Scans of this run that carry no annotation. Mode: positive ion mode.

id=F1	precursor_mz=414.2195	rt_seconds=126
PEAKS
  244.134   1.000
  147.082   0.276
  227.108   0.197
  130.055   0.142
  183.155   0.127
  245.137   0.103
  143.124   0.089
  316.190   0.059
  171.083   0.045
  197.133   0.043

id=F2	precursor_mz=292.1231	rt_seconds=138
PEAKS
  188.075   1.000
  146.066   0.634
  118.071   0.191
  159.096   0.174
  144.086   0.170
  170.065   0.155
  130.072   0.152
  189.078   0.151
  136.082   0.104
  132.087   0.095

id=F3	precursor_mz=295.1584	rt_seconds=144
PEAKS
  136.082   1.000
  119.056   0.479
  91.059   0.358
  137.085   0.090
  118.070   0.075
  107.055   0.068
  120.063   0.054
  92.061   0.054
  188.076   0.049
  109.072   0.040

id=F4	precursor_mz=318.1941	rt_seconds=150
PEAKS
  159.119   1.000
  114.098   0.234
  102.099   0.213
  160.122   0.104
  123.125   0.072
  316.220   0.059
  115.049   0.045
  110.078   0.042

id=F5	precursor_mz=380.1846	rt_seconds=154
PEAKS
  272.141   1.000
  315.180   0.559
  375.184   0.332
  255.116   0.251
  213.094   0.160
  273.143   0.158
  200.158   0.150
  227.119   0.139
  183.134   0.125
  130.057   0.081

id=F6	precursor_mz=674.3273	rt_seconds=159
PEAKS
  244.134   1.000
  233.133   0.155
  245.137   0.130
  504.244   0.086
  147.082   0.081
  261.127   0.072
  268.168   0.050
  227.108   0.048
  407.195   0.046
  505.248   0.030

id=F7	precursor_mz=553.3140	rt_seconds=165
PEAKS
  244.134   1.000
  211.149   0.237
  245.137   0.144
  147.083   0.107
  183.154   0.100
  227.107   0.080
  310.215   0.050
  343.199   0.029
  292.205   0.026
  440.251   0.025

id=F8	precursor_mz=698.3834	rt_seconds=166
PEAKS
  312.196   1.000
  217.124   0.479
  211.150   0.404
  318.169   0.369
  183.155   0.283
  268.170   0.217
  528.303   0.203
  294.183   0.185
  313.198   0.141
  383.231   0.122

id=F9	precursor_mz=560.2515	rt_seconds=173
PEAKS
  245.120   1.000
  169.103   0.189
  141.109   0.126
  246.123   0.101
  120.088   0.067
  392.183   0.058
  298.159   0.052
  316.171   0.051
  217.137   0.049
  129.109   0.023

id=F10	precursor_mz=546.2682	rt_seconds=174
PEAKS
  233.134   1.000
  261.128   0.402
  279.139   0.186
  234.137   0.160
  376.188   0.077
  262.131   0.070
  136.083   0.055
  268.169   0.047
  116.078   0.045
  377.194   0.033

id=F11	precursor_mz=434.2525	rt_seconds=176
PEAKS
  244.135   1.000
  247.116   0.410
  129.109   0.394
  216.140   0.388
  147.083   0.358
  297.196   0.287
  217.139   0.285
  245.136   0.236
  130.057   0.211
  227.111   0.204

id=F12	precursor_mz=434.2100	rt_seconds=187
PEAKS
  263.142   1.000
  110.078   0.993
  129.109   0.651
  251.154   0.322
  202.112   0.291
  226.124   0.259
  234.127   0.247
  264.146   0.229
  207.154   0.222
  176.123   0.220

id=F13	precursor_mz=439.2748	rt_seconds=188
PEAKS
  229.160   1.000
  326.211   0.503
  183.154   0.193
  211.149   0.173
  230.162   0.126
  327.213   0.124
  98.065   0.042
  302.153   0.035
  129.107   0.030
  126.063   0.030

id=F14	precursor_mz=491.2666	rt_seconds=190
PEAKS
  229.160   1.000
  136.082   0.234
  235.149   0.181
  230.163   0.159
  245.134   0.154
  137.086   0.032
  246.135   0.030
  236.151   0.028
  244.134   0.024
  183.155   0.024

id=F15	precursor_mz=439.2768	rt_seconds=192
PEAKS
  229.160   1.000
  326.211   0.541
  211.149   0.261
  183.154   0.260
  230.162   0.161
  327.214   0.120
  212.152   0.036
  195.117   0.030
  126.062   0.029
  98.066   0.024

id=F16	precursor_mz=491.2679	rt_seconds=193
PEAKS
  229.159   1.000
  136.083   0.192
  235.149   0.135
  230.166   0.115
  245.133   0.056
  263.145   0.042
  183.149   0.036
  236.154   0.030
  197.133   0.029
  211.144   0.027

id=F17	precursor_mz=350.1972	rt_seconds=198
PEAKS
  202.111   1.000
  216.127   0.341
  145.054   0.319
  143.100   0.253
  159.071   0.160
  120.087   0.140
  99.050   0.111
  123.124   0.108
  228.127   0.088
  102.097   0.086

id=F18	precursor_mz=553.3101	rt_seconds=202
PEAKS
  229.158   1.000
  326.210   0.892
  327.214   0.200
  200.145   0.159
  230.163   0.094
  228.137   0.055
  195.115   0.043
  141.109   0.042
  183.123   0.040
  155.116   0.034

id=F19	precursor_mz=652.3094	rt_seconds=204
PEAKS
  279.138   1.000
  211.149   0.264
  280.140   0.165
  233.133   0.133
  183.153   0.132
  374.210   0.108
  229.159   0.099
  261.129   0.079
  442.198   0.064
  136.082   0.060

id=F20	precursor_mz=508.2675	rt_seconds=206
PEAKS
  229.159   1.000
  337.226   0.336
  244.170   0.336
  136.082   0.330
  230.163   0.218
  249.164   0.192
  183.154   0.191
  217.137   0.190
  365.220   0.140
  155.086   0.140

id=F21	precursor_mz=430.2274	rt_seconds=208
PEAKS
  216.129   1.000
  159.071   0.225
  217.130   0.166
  115.047   0.058
  129.112   0.056
  173.135   0.047
  242.142   0.043
  99.050   0.042
  201.129   0.039
  120.089   0.036

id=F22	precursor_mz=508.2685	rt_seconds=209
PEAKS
  244.170   1.000
  337.227   0.974
  217.138   0.570
  136.082   0.513
  155.087   0.463
  365.220   0.441
  183.154   0.419
  252.140   0.323
  233.133   0.250
  338.230   0.208

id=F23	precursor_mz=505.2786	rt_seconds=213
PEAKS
  337.226   1.000
  244.169   0.846
  217.137   0.555
  155.087   0.465
  183.153   0.464
  136.082   0.464
  365.220   0.397
  252.138   0.365
  233.131   0.291
  120.086   0.223

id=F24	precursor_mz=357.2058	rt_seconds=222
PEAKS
  216.127   1.000
  202.112   0.768
  159.071   0.345
  145.055   0.336
  143.102   0.180
  99.051   0.177
  123.124   0.134
  217.131   0.130
  228.126   0.082
  242.144   0.081

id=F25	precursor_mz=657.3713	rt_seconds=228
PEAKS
  360.195   1.000
  263.143   0.661
  361.198   0.196
  199.149   0.122
  264.148   0.105
  171.155   0.076
  197.132   0.040
  195.117   0.033
  296.202   0.027
  126.062   0.024

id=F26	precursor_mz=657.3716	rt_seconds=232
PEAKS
  360.194   1.000
  263.143   0.588
  361.199   0.200
  199.149   0.098
  264.145   0.070
  171.154   0.055
  197.133   0.033
  296.197   0.029
  459.257   0.026
  298.214   0.023

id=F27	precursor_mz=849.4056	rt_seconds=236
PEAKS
  341.186   1.000
  244.134   0.268
  342.186   0.226
  474.211   0.206
  360.197   0.151
  684.343   0.140
  263.146   0.098
  496.310   0.072
  397.248   0.070
  530.782   0.059

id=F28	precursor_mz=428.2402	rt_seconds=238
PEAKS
  298.180   1.000
  199.114   0.542
  197.134   0.485
  263.143   0.455
  397.247   0.443
  296.201   0.389
  169.138   0.320
  171.120   0.267
  299.183   0.220
  280.169   0.207

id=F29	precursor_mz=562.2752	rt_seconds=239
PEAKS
  263.144   1.000
  226.158   0.371
  536.287   0.211
  217.138   0.172
  264.147   0.162
  120.089   0.143
  373.225   0.138
  326.174   0.131
  389.222   0.123
  129.110   0.116

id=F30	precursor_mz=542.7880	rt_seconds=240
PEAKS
  263.143   1.000
  360.194   0.400
  197.132   0.285
  264.145   0.218
  169.141   0.176
  230.118   0.161
  296.202   0.160
  298.182   0.108
  331.167   0.099
  213.097   0.085

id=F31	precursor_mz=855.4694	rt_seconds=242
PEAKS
  360.196   1.000
  397.247   0.330
  496.314   0.234
  298.180   0.215
  263.144   0.194
  361.199   0.187
  296.201   0.092
  468.320   0.072
  398.247   0.062
  369.251   0.060

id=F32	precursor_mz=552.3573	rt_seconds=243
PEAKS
  229.160   1.000
  211.150   0.478
  183.155   0.265
  230.163   0.144
  324.231   0.072
  212.151   0.060
  342.241   0.052
  306.222   0.045
  184.158   0.028
  439.291   0.023

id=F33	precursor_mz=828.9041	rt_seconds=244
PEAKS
  341.185   1.000
  244.134   0.389
  434.205   0.216
  226.123   0.216
  342.187   0.192
  323.176   0.119
  673.340   0.116
  209.097   0.113
  526.268   0.111
  406.208   0.103

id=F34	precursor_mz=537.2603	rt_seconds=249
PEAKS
  263.143   1.000
  226.160   0.530
  129.109   0.383
  217.138   0.299
  240.140   0.268
  169.139   0.238
  245.132   0.221
  120.087   0.220
  264.149   0.210
  389.198   0.208

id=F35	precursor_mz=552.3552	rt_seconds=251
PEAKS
  229.159   1.000
  211.148   0.430
  183.154   0.332
  244.134   0.146
  226.128   0.140
  181.100   0.121
  341.186   0.104
  324.229   0.101
  212.152   0.094
  230.164   0.087

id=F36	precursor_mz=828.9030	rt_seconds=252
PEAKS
  341.185   1.000
  244.134   0.372
  226.124   0.228
  434.205   0.220
  342.187   0.174
  526.270   0.134
  395.230   0.115
  673.339   0.115
  209.097   0.091
  436.253   0.087

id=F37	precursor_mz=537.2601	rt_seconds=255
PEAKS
  263.143   1.000
  226.160   0.468
  129.109   0.227
  217.139   0.224
  169.139   0.217
  326.174   0.155
  389.198   0.155
  120.087   0.141
  245.134   0.138
  240.138   0.112

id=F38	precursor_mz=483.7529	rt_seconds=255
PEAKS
  263.143   1.000
  296.202   0.669
  169.139   0.628
  197.133   0.617
  360.194   0.388
  395.267   0.302
  409.210   0.259
  310.144   0.247
  381.215   0.216
  292.133   0.210

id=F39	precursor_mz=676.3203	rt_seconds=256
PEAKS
  263.144   1.000
  226.160   0.242
  264.148   0.134
  217.139   0.122
  376.173   0.120
  326.176   0.084
  120.086   0.073
  360.196   0.073
  166.092   0.070
  245.131   0.062

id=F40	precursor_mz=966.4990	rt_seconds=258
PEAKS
  360.196   1.000
  263.144   0.201
  508.279   0.181
  409.210   0.174
  361.197   0.170
  381.216   0.058
  509.281   0.050
  480.282   0.045
  169.140   0.037
  264.146   0.035

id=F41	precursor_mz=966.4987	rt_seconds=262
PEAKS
  360.193   1.000
  508.274   0.266
  409.210   0.254
  263.144   0.239
  361.197   0.231
  509.275   0.086
  381.213   0.081
  480.284   0.060
  410.216   0.051
  362.201   0.042

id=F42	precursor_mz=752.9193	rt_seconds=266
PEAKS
  360.195   1.000
  263.144   0.630
  361.196   0.196
  264.147   0.102
  308.200   0.058
  183.154   0.049
  211.148   0.045
  638.353   0.042
  409.243   0.038
  195.117   0.038

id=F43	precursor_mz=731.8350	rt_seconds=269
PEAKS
  263.143   1.000
  226.159   0.247
  217.138   0.208
  264.145   0.166
  340.135   0.123
  409.208   0.096
  169.139   0.092
  326.177   0.081
  714.384   0.075
  381.211   0.072

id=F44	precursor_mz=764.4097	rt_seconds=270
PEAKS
  360.194   1.000
  263.144   0.539
  361.197   0.204
  707.400   0.165
  183.152   0.150
  707.898   0.117
  211.150   0.108
  264.145   0.101
  382.176   0.056
  308.195   0.054

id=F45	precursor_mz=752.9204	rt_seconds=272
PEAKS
  360.195   1.000
  263.144   0.574
  361.197   0.190
  264.146   0.083
  308.202   0.052
  638.351   0.043
  183.153   0.040
  197.134   0.039
  211.148   0.036
  409.249   0.034

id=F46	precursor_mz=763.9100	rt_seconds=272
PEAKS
  360.195   1.000
  263.143   0.460
  361.197   0.205
  707.397   0.157
  183.153   0.150
  707.900   0.124
  211.149   0.123
  264.146   0.095
  708.397   0.067
  308.200   0.066

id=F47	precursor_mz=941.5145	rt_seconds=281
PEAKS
  292.134   1.000
  421.174   0.898
  441.306   0.365
  136.082   0.346
  181.102   0.263
  231.176   0.260
  422.173   0.251
  169.139   0.236
  258.113   0.216
  275.106   0.191

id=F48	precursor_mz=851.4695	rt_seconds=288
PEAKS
  437.206   1.000
  338.138   0.507
  409.211   0.506
  169.139   0.473
  231.176   0.415
  211.149   0.258
  550.288   0.252
  441.308   0.247
  438.208   0.214
  183.154   0.191

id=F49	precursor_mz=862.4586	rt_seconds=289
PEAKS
  437.205   1.000
  169.139   0.845
  338.136   0.645
  409.211   0.641
  231.175   0.566
  211.151   0.354
  183.154   0.337
  441.309   0.318
  649.820   0.224
  324.231   0.213

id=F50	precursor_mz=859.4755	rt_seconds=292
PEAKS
  437.205   1.000
  338.135   0.789
  169.139   0.655
  409.212   0.507
  231.176   0.465
  211.150   0.280
  438.209   0.273
  183.154   0.271
  550.284   0.271
  441.308   0.238

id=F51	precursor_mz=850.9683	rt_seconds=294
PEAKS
  437.204   1.000
  409.208   0.578
  338.138   0.571
  169.140   0.460
  231.174   0.439
  441.306   0.295
  550.287   0.242
  438.208   0.237
  211.149   0.235
  183.155   0.218

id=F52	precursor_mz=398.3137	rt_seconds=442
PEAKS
  352.323   1.000
  184.139   0.351
  353.327   0.228
  138.133   0.154
  166.130   0.060
  212.133   0.047
  156.070   0.040
  98.066   0.039
  185.141   0.039
  230.148   0.035

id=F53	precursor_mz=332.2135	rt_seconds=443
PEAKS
  314.215   1.000
  286.222   0.433
  315.217   0.245
  287.222   0.118
  271.196   0.091
  258.155   0.076
  270.188   0.060
  230.156   0.054
  244.174   0.049
  202.092   0.038

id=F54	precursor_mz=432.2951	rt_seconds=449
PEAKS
  386.308   1.000
  218.122   0.470
  387.309   0.263
  172.118   0.210
  200.113   0.115
  246.120   0.109
  388.313   0.065
  173.123   0.061
  219.123   0.052

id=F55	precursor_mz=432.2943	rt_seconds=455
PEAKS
  386.307   1.000
  218.121   0.478
  387.308   0.321
  172.116   0.190
  200.113   0.128
  219.124   0.128
  246.115   0.115
  388.315   0.046

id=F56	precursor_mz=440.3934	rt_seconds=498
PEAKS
  340.325   1.000
  283.268   0.843
  341.330   0.272
  300.294   0.201
  284.269   0.123
  301.295   0.045
  384.347   0.043
  102.097   0.039

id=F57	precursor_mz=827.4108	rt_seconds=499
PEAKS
  425.216   1.000
  426.220   0.181
  365.196   0.112
  427.219   0.031

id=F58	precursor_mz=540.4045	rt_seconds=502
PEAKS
  340.324   1.000
  283.267   0.414
  341.328   0.291
  284.271   0.080
  366.337   0.052
  342.332   0.048
  102.099   0.044
  123.124   0.038
  300.291   0.032
  367.344   0.026

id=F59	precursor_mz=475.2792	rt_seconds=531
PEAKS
  251.051   1.000
  307.112   0.936
  363.174   0.684
  252.053   0.165
  308.116   0.157
  364.178   0.142
  365.174   0.034
  325.118   0.025

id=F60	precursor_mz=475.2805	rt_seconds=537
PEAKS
  307.112   1.000
  251.051   0.978
  363.175   0.662
  252.053   0.145
  364.178   0.145
  308.116   0.123
  175.022   0.024

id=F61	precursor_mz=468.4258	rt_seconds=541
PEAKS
  368.356   1.000
  311.296   0.591
  369.356   0.252
  328.323   0.164
  312.302   0.156
  329.326   0.047
  102.097   0.043
  370.359   0.041

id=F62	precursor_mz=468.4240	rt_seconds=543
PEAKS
  368.354   1.000
  311.297   0.844
  369.355   0.337
  328.322   0.182
  312.301   0.152
  102.097   0.068
  370.360   0.050
  329.327   0.047

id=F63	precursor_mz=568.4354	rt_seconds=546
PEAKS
  368.354   1.000
  311.297   0.346
  369.357   0.236
  312.301   0.090
  123.122   0.079
  394.367   0.056
  102.097   0.052
  370.360   0.047
  328.324   0.030

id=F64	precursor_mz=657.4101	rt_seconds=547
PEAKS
  259.173   1.000
  323.188   0.487
  267.125   0.446
  260.178   0.201
  415.175   0.165
  119.092   0.130
  324.190   0.115
  219.176   0.108
  163.116   0.102
  268.130   0.085

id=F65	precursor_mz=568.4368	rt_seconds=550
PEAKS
  368.354   1.000
  311.296   0.341
  369.356   0.263
  123.124   0.055
  312.303   0.049
  394.370   0.043
  102.099   0.040
  370.362   0.031
  328.321   0.025

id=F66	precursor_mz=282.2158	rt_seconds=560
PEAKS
  134.103   1.000
  211.141   0.293
  210.131   0.203
  135.106   0.147
  106.071   0.073
  212.147   0.062
  224.145   0.051

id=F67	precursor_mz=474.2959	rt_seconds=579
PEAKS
  362.189   1.000
  306.129   0.728
  250.067   0.294
  363.191   0.273
  307.128   0.114
  418.254   0.087
  251.060   0.050
  419.252   0.041
  364.192   0.039

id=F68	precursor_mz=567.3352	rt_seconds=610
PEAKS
  363.270   1.000
  307.206   0.334
  157.107   0.305
  219.178   0.254
  251.148   0.180
  364.274   0.145
  511.264   0.073
  513.372   0.067
  282.283   0.051
  306.198   0.041

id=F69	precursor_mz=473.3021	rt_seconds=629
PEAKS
  361.195   1.000
  305.134   0.538
  249.073   0.248
  362.197   0.240
  306.135   0.149
  417.255   0.081
  250.075   0.054
  363.198   0.037
  418.264   0.031

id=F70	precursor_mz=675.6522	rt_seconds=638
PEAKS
  338.344   1.000
  321.319   0.389
  339.348   0.258
  303.308   0.242
  322.320   0.066
  149.139   0.054
  226.220   0.054
  304.311   0.053
  135.122   0.050
  282.282   0.042

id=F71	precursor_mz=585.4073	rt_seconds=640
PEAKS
  219.178   1.000
  305.191   0.783
  249.131   0.362
  220.182   0.219
  323.204   0.163
  379.266   0.155
  267.140   0.135
  324.201   0.117
  203.149   0.107
  306.192   0.104

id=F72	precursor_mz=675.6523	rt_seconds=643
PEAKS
  338.344   1.000
  321.318   0.306
  303.306   0.240
  339.349   0.215
  322.321   0.071
  535.467   0.063
  537.482   0.060
  163.155   0.056
  218.126   0.050
  121.108   0.048

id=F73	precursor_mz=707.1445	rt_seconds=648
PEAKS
  357.070   1.000
  356.073   0.720
  355.072   0.660
  301.064   0.517
  299.066   0.497
  359.037   0.371
  361.028   0.357
  223.068   0.310
  225.053   0.308
  287.012   0.296

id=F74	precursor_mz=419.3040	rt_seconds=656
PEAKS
  149.030   1.000
  417.317   0.365
  407.293   0.139

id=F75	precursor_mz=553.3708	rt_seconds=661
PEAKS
  551.380   1.000
  369.212   0.217

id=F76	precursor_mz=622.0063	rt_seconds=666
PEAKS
  540.008   1.000
  558.019   0.417
  477.993   0.395
  455.987   0.332
  475.994   0.319
  393.970   0.301
  415.976   0.268
  351.967   0.221
  413.976   0.209
  331.958   0.200

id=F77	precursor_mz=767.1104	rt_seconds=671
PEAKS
  402.982   1.000
  418.996   0.944
  401.986   0.918
  355.070   0.835
  223.069   0.826
  299.064   0.789
  420.994   0.758
  419.992   0.718
  225.052   0.717
  477.003   0.716

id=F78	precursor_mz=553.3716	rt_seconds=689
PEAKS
  313.185   1.000
  314.188   0.184
  315.184   0.072
  263.203   0.057
  312.181   0.024

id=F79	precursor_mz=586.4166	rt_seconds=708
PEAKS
  474.312   1.000
  418.251   0.423
  530.373   0.309
  475.316   0.284
  362.189   0.194
  419.251   0.129
  531.379   0.098
  306.127   0.093
  476.316   0.063
  363.194   0.039

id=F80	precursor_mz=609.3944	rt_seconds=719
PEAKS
  369.202   1.000
  441.231   0.933

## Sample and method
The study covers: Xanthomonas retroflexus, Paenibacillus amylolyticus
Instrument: microTOF LC
Preparation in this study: Agar plugs extracted with methanol, butanol and ethyl acetate, pooled, dried and redissolved in 20% methanol. Kinetex C18 column, water/acetonitrile with formic acid gradient, micrOTOF-Q II, positive ESI, data-dependent MS/MS.
Study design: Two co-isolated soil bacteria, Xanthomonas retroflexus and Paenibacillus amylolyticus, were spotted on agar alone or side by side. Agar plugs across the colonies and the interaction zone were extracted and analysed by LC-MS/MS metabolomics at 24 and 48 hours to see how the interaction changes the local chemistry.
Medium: 50% tryptic soy agar
Time: 24 h
Extract: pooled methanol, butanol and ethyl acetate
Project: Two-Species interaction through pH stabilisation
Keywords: Metabolomics, Bacteria
Repository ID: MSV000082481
